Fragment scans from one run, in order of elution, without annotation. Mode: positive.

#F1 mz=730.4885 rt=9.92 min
74.097=100 / 183.162=78 / 185.159=18 / 147.185=14 / 218.096=11 / 292.227=5 / 650.454=4 / 303.319=4 / 401.294=4 / 92.897=3

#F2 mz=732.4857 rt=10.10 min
74.097=100 / 183.163=57 / 185.159=32 / 147.186=12 / 220.242=10 / 57.071=5 / 174.189=4 / 566.684=4 / 437.905=4 / 200.823=4

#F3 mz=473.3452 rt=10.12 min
473.347=100 / 74.097=16 / 261.130=16 / 57.071=8 / 316.900=5 / 333.069=4 / 107.087=3 / 109.102=3 / 66.050=2

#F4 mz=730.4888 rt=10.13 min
74.097=100 / 183.162=84 / 185.159=18 / 147.185=13 / 650.447=8 / 227.201=7 / 292.230=7 / 228.204=5 / 403.290=4 / 57.071=4

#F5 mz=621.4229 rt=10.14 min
74.097=100 / 183.162=45 / 147.186=10 / 219.815=8 / 185.160=8 / 219.838=4 / 105.000=4 / 152.045=3

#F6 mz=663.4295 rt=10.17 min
663.430=100 / 74.097=23 / 543.385=8 / 491.533=4 / 653.396=4 / 337.280=3 / 275.699=3 / 57.071=3 / 58.054=3

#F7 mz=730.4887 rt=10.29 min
74.097=100 / 183.162=77 / 185.160=14 / 147.186=12 / 216.967=12 / 303.319=3 / 294.224=3 / 292.228=3 / 650.454=3 / 146.875=2

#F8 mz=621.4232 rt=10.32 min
74.097=100 / 183.162=51 / 185.159=14 / 147.185=9 / 621.417=6 / 303.320=3 / 57.071=3 / 171.149=3 / 96.877=2

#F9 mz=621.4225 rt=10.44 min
74.097=100 / 183.163=41 / 185.160=11 / 147.185=8 / 621.414=5 / 217.889=5 / 217.863=3 / 303.323=2 / 369.707=2

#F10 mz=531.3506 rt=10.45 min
473.345=100 / 74.097=73 / 217.253=62 / 303.328=40 / 131.050=29 / 59.038=24 / 59.042=18 / 212.939=16 / 264.711=16 / 68.992=16

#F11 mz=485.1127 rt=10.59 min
485.113=100 / 217.069=23 / 74.097=13 / 303.333=8 / 80.949=6 / 196.800=4 / 53.900=4 / 57.071=4 / 81.951=4 / 355.814=3

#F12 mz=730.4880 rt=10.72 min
74.097=100 / 183.162=92 / 185.159=20 / 147.185=15 / 292.230=4 / 57.071=3 / 303.330=3 / 605.426=3 / 294.224=3 / 59.050=2

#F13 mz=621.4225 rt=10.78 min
74.097=100 / 183.162=48 / 185.159=12 / 147.186=10

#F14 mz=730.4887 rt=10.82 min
74.097=100 / 183.162=81 / 185.159=16 / 147.186=13 / 292.229=4 / 57.071=3 / 401.296=3 / 294.226=2

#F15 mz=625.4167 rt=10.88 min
74.097=100 / 185.159=32 / 183.162=24 / 147.185=9 / 171.014=4 / 75.100=4 / 303.313=3 / 303.346=3 / 184.167=3

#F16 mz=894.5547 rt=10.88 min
183.162=100 / 74.097=90 / 185.160=33 / 403.292=22 / 401.296=20 / 147.186=18 / 292.229=6 / 405.287=5 / 294.226=5 / 401.354=3

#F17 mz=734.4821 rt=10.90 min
74.097=100 / 183.162=49 / 185.159=49 / 147.186=13 / 184.165=3 / 294.224=3 / 142.159=3 / 75.100=2 / 403.291=2

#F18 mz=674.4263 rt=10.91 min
74.097=100 / 183.162=62 / 185.160=12 / 147.186=10 / 217.025=9 / 216.998=9 / 303.336=4 / 57.071=3 / 672.348=2 / 235.922=2

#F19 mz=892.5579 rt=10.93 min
183.162=100 / 74.097=81 / 401.295=24 / 403.289=16 / 185.160=12 / 147.185=11 / 292.228=9 / 294.225=2 / 140.922=2

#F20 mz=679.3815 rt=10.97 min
74.097=100 / 132.055=59 / 183.162=15 / 134.052=12 / 205.145=11 / 241.122=9 / 350.187=5 / 96.079=5 / 219.021=5 / 243.118=5

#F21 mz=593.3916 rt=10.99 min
74.097=100 / 183.162=49 / 310.311=15 / 147.186=11 / 185.160=10 / 178.157=4

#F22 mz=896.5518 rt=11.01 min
74.097=100 / 183.162=57 / 185.159=32 / 403.292=18 / 147.185=11 / 405.288=7 / 401.295=6 / 294.226=5 / 184.166=4 / 292.229=3

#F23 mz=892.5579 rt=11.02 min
183.162=100 / 74.097=68 / 401.294=26 / 147.186=16 / 403.292=15 / 185.159=13 / 292.228=10 / 294.225=3

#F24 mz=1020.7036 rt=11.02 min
74.097=100 / 473.377=27 / 400.287=15

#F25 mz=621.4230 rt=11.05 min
74.097=100 / 183.162=51 / 185.159=14 / 147.186=9

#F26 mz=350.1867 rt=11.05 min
74.097=100 / 132.055=73 / 96.079=16 / 303.310=6 / 81.070=4 / 303.344=4 / 95.086=3 / 86.865=3

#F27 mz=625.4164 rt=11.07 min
74.097=100 / 185.160=36 / 183.162=25 / 147.186=7 / 303.337=3 / 75.100=3

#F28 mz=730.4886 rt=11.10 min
74.097=100 / 183.162=77 / 185.159=15 / 147.186=14 / 292.228=4 / 403.292=2

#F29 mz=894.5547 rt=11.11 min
183.162=100 / 74.097=94 / 185.159=34 / 403.292=19 / 401.295=18 / 147.186=16 / 294.225=6 / 292.229=6 / 405.289=4 / 685.419=3

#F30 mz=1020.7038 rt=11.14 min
74.097=100 / 473.378=28 / 400.289=15 / 216.859=11 / 303.317=4 / 75.100=2

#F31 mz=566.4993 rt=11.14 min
74.097=100 / 310.311=11 / 283.284=10 / 282.277=10 / 57.071=10 / 311.316=10 / 303.327=6 / 192.159=6 / 336.828=5 / 63.053=5

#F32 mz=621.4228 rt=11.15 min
74.097=100 / 183.162=50 / 185.159=13 / 147.185=9

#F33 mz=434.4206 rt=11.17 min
74.097=100 / 237.079=82 / 181.071=14 / 57.071=10 / 223.065=7 / 238.080=5 / 303.326=5

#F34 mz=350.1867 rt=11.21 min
74.097=100 / 132.055=75 / 96.079=20 / 303.324=11

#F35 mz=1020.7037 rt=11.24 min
74.097=100 / 473.377=29 / 400.287=13

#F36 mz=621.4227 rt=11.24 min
74.097=100 / 183.162=49 / 185.159=13 / 147.186=10

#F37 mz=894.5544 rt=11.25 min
183.162=100 / 74.097=86 / 185.159=35 / 403.291=24 / 147.186=20 / 401.295=16 / 294.225=9 / 292.227=8 / 184.166=5 / 405.290=4

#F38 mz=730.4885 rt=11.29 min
74.097=100 / 183.162=85 / 185.159=15 / 147.186=13 / 292.228=5 / 303.329=3 / 401.297=3 / 294.226=2 / 403.293=2

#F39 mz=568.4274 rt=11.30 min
74.097=100 / 299.062=26 / 237.079=24 / 132.055=21 / 91.058=14 / 355.069=13 / 73.047=10 / 285.009=10 / 225.042=8 / 223.064=8

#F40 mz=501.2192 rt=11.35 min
74.097=100 / 303.331=11 / 290.032=7 / 171.065=6 / 240.117=6 / 93.082=6 / 384.301=6 / 139.026=5

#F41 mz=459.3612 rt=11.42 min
74.097=100 / 235.052=24 / 347.177=22 / 291.114=21 / 57.071=17 / 132.055=3 / 303.335=2

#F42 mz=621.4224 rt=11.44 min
74.097=100 / 183.162=51 / 185.159=12 / 147.186=9 / 621.419=7 / 485.483=3 / 482.303=3 / 122.964=3 / 247.292=3 / 143.969=3

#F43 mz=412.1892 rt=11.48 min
371.162=100 / 217.096=21 / 74.097=14 / 303.323=5 / 352.806=4 / 74.101=3 / 63.908=3

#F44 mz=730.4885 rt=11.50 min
74.097=100 / 183.162=62 / 185.160=13 / 237.079=9 / 147.185=8 / 371.162=7 / 80.948=6 / 352.301=6

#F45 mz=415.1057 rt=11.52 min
357.147=100 / 80.949=25 / 216.973=25 / 74.097=6 / 303.343=5 / 303.311=5 / 398.174=5 / 98.919=4 / 269.959=4 / 73.029=4

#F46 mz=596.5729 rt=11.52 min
210.185=100 / 74.097=45 / 227.212=27 / 217.214=17 / 371.164=8 / 491.460=6 / 474.431=6 / 443.334=4 / 303.340=4 / 57.071=3

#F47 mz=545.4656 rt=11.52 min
371.163=100 / 513.437=67 / 74.097=51 / 80.949=32

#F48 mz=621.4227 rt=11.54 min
74.097=100 / 183.163=43 / 218.910=15 / 185.159=14 / 147.186=10 / 257.286=6 / 346.121=5 / 192.975=5 / 56.076=5 / 320.987=5

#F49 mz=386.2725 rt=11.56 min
74.097=100 / 57.071=13 / 375.172=3 / 208.260=3

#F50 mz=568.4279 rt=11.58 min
74.097=100 / 217.198=17 / 132.056=11 / 303.326=6 / 57.071=3 / 396.489=3 / 142.159=3 / 393.439=3 / 295.752=3 / 241.215=3

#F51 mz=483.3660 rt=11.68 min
483.365=100 / 357.146=21 / 437.359=21 / 218.210=11 / 80.948=6 / 379.317=5 / 303.331=4 / 442.300=4 / 89.059=3 / 82.946=3

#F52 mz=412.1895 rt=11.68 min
371.163=100 / 218.151=21 / 412.188=8 / 80.949=8 / 303.329=6 / 74.097=5 / 90.977=5 / 270.873=5 / 91.909=5 / 184.019=4

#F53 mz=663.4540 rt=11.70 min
495.266=100 / 439.203=64 / 383.141=49 / 327.078=43 / 551.329=37 / 57.071=20 / 607.392=9 / 663.461=8 / 55.028=4 / 74.097=3

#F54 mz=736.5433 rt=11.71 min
74.097=100 / 57.071=13 / 495.266=10 / 439.203=7 / 551.328=6 / 383.140=4 / 607.391=4 / 327.078=2

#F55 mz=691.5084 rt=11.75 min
74.097=100 / 216.873=28 / 198.149=19 / 357.147=14 / 303.330=7 / 57.071=3 / 371.163=3 / 540.245=3 / 52.939=3 / 119.945=3

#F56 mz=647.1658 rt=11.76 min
647.165=100 / 80.948=12 / 451.844=6 / 63.044=6 / 191.174=6 / 128.083=5 / 132.138=5

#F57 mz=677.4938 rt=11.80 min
74.097=100 / 217.188=19 / 303.317=4 / 57.071=3 / 187.065=3 / 150.969=3 / 336.683=3 / 175.991=3

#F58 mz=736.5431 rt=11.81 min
74.097=100 / 57.071=12 / 495.266=10 / 439.202=6 / 551.328=5 / 383.142=4 / 607.393=3

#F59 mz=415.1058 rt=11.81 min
357.147=100 / 80.949=25 / 82.946=8 / 398.166=6

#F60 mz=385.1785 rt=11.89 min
385.179=100 / 303.322=11 / 82.945=5 / 80.949=4 / 206.845=4 / 82.960=4

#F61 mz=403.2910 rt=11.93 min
74.097=100 / 80.948=20 / 183.162=10 / 82.945=10 / 147.185=5 / 90.977=4 / 185.158=4 / 173.012=4 / 145.903=4 / 208.892=4

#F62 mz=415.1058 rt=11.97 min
357.147=100 / 80.948=21 / 82.946=8 / 171.014=6 / 134.963=4 / 74.097=4 / 357.108=3

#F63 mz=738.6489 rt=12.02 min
738.648=100 / 457.377=59 / 74.097=11 / 303.313=6 / 82.070=4 / 366.426=2 / 303.918=2 / 213.259=2

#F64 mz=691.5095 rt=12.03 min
74.097=100 / 217.819=26 / 357.147=23 / 303.327=8 / 196.133=8 / 57.071=5 / 260.313=5 / 279.286=5 / 473.038=5 / 685.927=5

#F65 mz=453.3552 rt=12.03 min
453.355=100 / 385.180=39 / 220.123=13 / 125.126=5 / 407.349=5 / 82.946=5 / 311.958=5 / 125.137=4 / 216.827=4 / 83.938=4

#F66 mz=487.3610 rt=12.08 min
487.361=100 / 74.097=35 / 216.876=19 / 371.163=13 / 303.334=9 / 80.948=8 / 216.850=5 / 293.045=4 / 109.984=4 / 357.864=4

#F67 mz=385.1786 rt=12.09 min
385.180=100 / 74.097=21 / 303.340=5 / 82.945=4 / 107.013=4

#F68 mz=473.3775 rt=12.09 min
74.097=100 / 357.147=42 / 217.889=25 / 80.948=18 / 57.071=9 / 303.345=6 / 303.309=6 / 192.775=5 / 462.097=4

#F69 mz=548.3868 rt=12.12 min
74.097=100 / 142.159=27 / 57.071=13 / 90.977=9 / 80.948=7 / 129.988=6 / 64.978=5 / 216.924=4 / 505.355=3 / 334.263=3

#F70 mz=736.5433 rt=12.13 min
74.097=100 / 357.146=15 / 57.071=12 / 303.324=9 / 495.265=6 / 102.101=5

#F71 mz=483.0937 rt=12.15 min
357.147=100 / 80.948=21 / 303.322=7 / 80.953=7 / 82.945=6 / 357.191=4

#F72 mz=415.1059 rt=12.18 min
357.147=100 / 80.948=27 / 82.946=8 / 303.322=4 / 398.170=4 / 90.977=4 / 74.097=3 / 157.836=3 / 72.899=3 / 50.026=3

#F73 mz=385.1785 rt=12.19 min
385.180=100 / 74.097=11 / 303.339=6 / 243.292=3

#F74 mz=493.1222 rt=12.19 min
357.147=100 / 217.069=19 / 303.316=9 / 74.097=9 / 217.094=9 / 398.174=5 / 82.930=4

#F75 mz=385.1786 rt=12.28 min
385.180=100 / 218.907=11 / 74.097=5 / 317.294=4 / 192.782=3 / 166.104=3 / 108.960=3

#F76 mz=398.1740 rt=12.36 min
357.147=100 / 217.017=23 / 217.043=12 / 303.318=10 / 303.352=8 / 74.097=6 / 217.179=6 / 342.930=6

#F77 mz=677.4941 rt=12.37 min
74.097=100 / 357.147=10 / 303.331=9 / 569.004=6 / 409.175=5 / 294.170=4 / 70.098=4

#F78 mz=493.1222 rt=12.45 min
357.146=100 / 413.322=34 / 66.912=6

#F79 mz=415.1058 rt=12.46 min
357.147=100 / 80.948=21 / 218.158=18 / 82.945=11 / 357.100=7 / 90.977=6 / 398.176=6 / 303.316=5 / 91.058=5 / 89.909=4

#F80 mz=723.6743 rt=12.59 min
723.674=100 / 129.988=14 / 303.338=7 / 226.949=6 / 74.097=6 / 90.977=5 / 216.236=5 / 64.927=5 / 79.877=5 / 274.034=4

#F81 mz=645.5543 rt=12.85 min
645.554=100 / 129.988=14 / 303.325=13 / 240.157=13 / 364.282=10 / 422.291=6 / 90.977=5 / 213.144=5 / 142.160=5 / 82.945=4

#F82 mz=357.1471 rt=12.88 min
357.147=100 / 303.338=7 / 186.021=6 / 50.986=5 / 189.176=5

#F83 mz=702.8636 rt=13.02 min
226.952=100 / 90.977=98 / 158.964=80 / 129.988=28 / 371.164=13 / 72.017=8 / 74.097=7 / 80.949=7 / 327.327=6 / 542.383=6

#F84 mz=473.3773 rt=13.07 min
74.097=100 / 303.336=10 / 82.945=6 / 80.948=6

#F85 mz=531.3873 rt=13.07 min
531.387=100 / 303.314=9 / 90.977=6 / 89.918=5 / 102.009=5 / 349.183=4 / 232.817=4 / 190.171=4

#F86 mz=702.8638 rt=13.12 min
226.952=100 / 90.977=81 / 158.964=57 / 129.988=20 / 371.163=14 / 226.976=8 / 265.963=6 / 74.097=5 / 267.170=5 / 362.923=5

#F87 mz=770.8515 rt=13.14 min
226.952=100 / 158.964=63 / 90.977=54 / 129.988=17 / 371.162=14 / 362.924=10 / 216.922=8 / 149.890=7 / 255.933=6 / 150.120=6

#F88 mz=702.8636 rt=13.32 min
226.952=100 / 90.977=74 / 158.964=52 / 217.169=20 / 129.988=15 / 371.163=12 / 217.194=9 / 80.948=8 / 294.942=5 / 89.060=4

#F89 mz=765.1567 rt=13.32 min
765.156=100 / 303.328=11 / 571.262=9 / 684.569=8 / 759.697=7

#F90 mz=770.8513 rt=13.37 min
226.951=100 / 90.977=62 / 158.964=54 / 129.988=21 / 371.163=15 / 303.326=12 / 362.927=9 / 80.948=7 / 265.961=7 / 223.909=5

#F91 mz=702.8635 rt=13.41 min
226.951=100 / 90.977=78 / 158.964=60 / 129.988=18 / 371.164=16 / 74.097=8 / 294.942=5 / 517.718=5 / 199.056=4

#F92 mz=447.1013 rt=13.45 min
311.126=100 / 142.939=39 / 217.784=16 / 90.977=7 / 352.153=6 / 311.085=5 / 303.345=3 / 106.951=3 / 261.958=3 / 229.148=3

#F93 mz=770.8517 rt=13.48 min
226.952=100 / 90.977=63 / 158.964=58 / 219.216=21 / 129.988=17 / 362.926=14 / 371.165=8 / 303.340=6 / 661.767=6 / 74.097=6

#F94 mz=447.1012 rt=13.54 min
311.126=100 / 142.938=29 / 90.977=13 / 218.811=13 / 106.951=6 / 288.901=4 / 223.116=4 / 164.889=3 / 144.005=3 / 55.058=3

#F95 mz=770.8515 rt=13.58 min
226.951=100 / 90.977=69 / 158.964=63 / 129.988=19 / 371.163=11 / 362.925=10 / 80.949=8 / 265.963=7 / 303.764=6 / 318.983=6

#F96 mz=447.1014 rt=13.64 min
311.126=100 / 142.939=34 / 303.322=15 / 90.977=14 / 352.153=8 / 247.274=5 / 106.951=4 / 105.870=4

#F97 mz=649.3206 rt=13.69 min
649.324=100 / 529.369=29 / 186.149=8 / 101.992=4

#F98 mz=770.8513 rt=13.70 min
226.952=100 / 90.977=66 / 158.964=60 / 129.988=14 / 371.162=10 / 74.097=8 / 265.961=8 / 362.927=7 / 226.927=5 / 343.266=5

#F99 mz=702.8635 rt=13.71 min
226.952=100 / 90.977=73 / 158.964=57 / 217.179=23 / 129.988=17 / 371.162=12 / 74.097=7 / 362.926=6 / 80.949=6 / 303.321=5

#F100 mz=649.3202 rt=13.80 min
649.316=100 / 216.930=38 / 529.368=21 / 303.340=8 / 406.852=5 / 638.739=5 / 56.057=5 / 376.095=5 / 524.803=5 / 138.071=5

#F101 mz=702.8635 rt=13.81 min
226.952=100 / 90.977=73 / 158.964=63 / 129.987=14 / 371.162=12 / 303.339=7 / 362.927=5 / 294.940=4 / 440.466=4 / 80.948=4

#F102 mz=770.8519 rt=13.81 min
226.952=100 / 90.977=71 / 158.964=64 / 129.988=19 / 371.162=18 / 303.331=12 / 362.926=11 / 265.960=6 / 635.164=6

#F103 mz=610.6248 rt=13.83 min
282.279=100 / 281.295=26 / 299.305=21 / 74.097=21 / 537.535=6 / 471.671=4 / 150.992=4 / 147.075=4 / 91.032=3 / 84.073=3

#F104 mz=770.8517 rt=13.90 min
226.952=100 / 90.977=71 / 158.964=62 / 129.988=17 / 371.162=10 / 303.333=10 / 362.925=7 / 294.938=6 / 62.982=5 / 590.343=5

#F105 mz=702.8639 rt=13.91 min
226.952=100 / 90.977=76 / 158.964=62 / 129.988=16 / 371.164=11 / 303.311=7 / 362.926=6 / 303.347=6 / 80.948=5 / 265.963=5

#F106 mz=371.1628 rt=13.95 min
371.163=100 / 124.087=13 / 90.977=12 / 98.919=12 / 125.090=5 / 82.945=2 / 223.786=2 / 80.948=2 / 117.092=1 / 147.027=1

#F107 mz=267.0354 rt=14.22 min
73.047=100 / 91.058=89 / 229.002=37 / 252.983=24 / 265.020=21 / 267.035=20 / 227.022=14 / 251.005=7 / 225.043=7 / 211.028=5

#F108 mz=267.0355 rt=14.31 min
73.047=100 / 91.058=92 / 229.001=38 / 252.983=25 / 265.019=22 / 267.035=21 / 227.023=13 / 251.004=8 / 211.027=7 / 225.042=6

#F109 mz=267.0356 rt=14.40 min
73.047=100 / 91.058=84 / 229.002=34 / 252.983=28 / 265.019=23 / 267.035=17 / 220.982=12 / 227.022=10 / 251.005=7 / 211.028=6

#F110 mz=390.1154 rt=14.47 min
283.030=100 / 285.046=62 / 301.040=8 / 266.999=5 / 267.036=5 / 285.011=4 / 269.015=4 / 303.318=3 / 306.036=3 / 183.092=3

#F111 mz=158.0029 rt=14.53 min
125.003=100 / 106.992=40 / 97.008=33 / 78.998=15 / 148.018=6 / 116.071=4 / 72.082=4 / 63.003=4 / 113.060=3 / 74.061=3

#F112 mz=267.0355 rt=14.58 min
73.047=100 / 91.058=92 / 229.002=42 / 252.983=31 / 265.020=24 / 267.035=21 / 227.022=13 / 211.027=7 / 114.074=7 / 251.004=6

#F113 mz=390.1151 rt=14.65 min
283.031=100 / 285.046=60 / 301.040=11 / 267.001=6 / 269.016=5 / 285.011=5 / 267.035=5 / 91.058=3 / 120.123=2 / 73.048=2

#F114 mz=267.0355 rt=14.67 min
73.047=100 / 91.058=83 / 229.002=32 / 252.984=23 / 267.035=21 / 265.020=21 / 227.022=12 / 225.043=6 / 251.004=6 / 211.027=6

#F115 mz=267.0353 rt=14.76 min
73.047=100 / 91.058=94 / 229.002=39 / 252.983=29 / 267.035=23 / 265.020=21 / 227.022=12 / 251.004=9 / 211.027=7 / 247.013=6

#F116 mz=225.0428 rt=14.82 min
225.043=100 / 219.856=10 / 211.009=3

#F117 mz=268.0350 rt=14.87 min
73.047=100 / 91.058=97 / 253.983=34 / 230.001=34 / 266.020=32 / 268.036=31 / 74.047=27 / 92.056=21 / 229.001=16 / 74.051=13

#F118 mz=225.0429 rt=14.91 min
225.043=100 / 219.857=11 / 63.026=3

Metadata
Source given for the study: environmental samples
Instrument: Q Exactive HF
Study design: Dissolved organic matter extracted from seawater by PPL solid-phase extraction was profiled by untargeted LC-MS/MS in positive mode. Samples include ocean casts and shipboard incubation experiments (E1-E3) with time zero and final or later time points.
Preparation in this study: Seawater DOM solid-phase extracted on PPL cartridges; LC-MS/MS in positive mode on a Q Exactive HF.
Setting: incubation experiment E1
Material: seawater dissolved organic matter
Method: LC-MS/MS positive mode, Q Exactive HF
Extract: PPL solid-phase extraction
Study: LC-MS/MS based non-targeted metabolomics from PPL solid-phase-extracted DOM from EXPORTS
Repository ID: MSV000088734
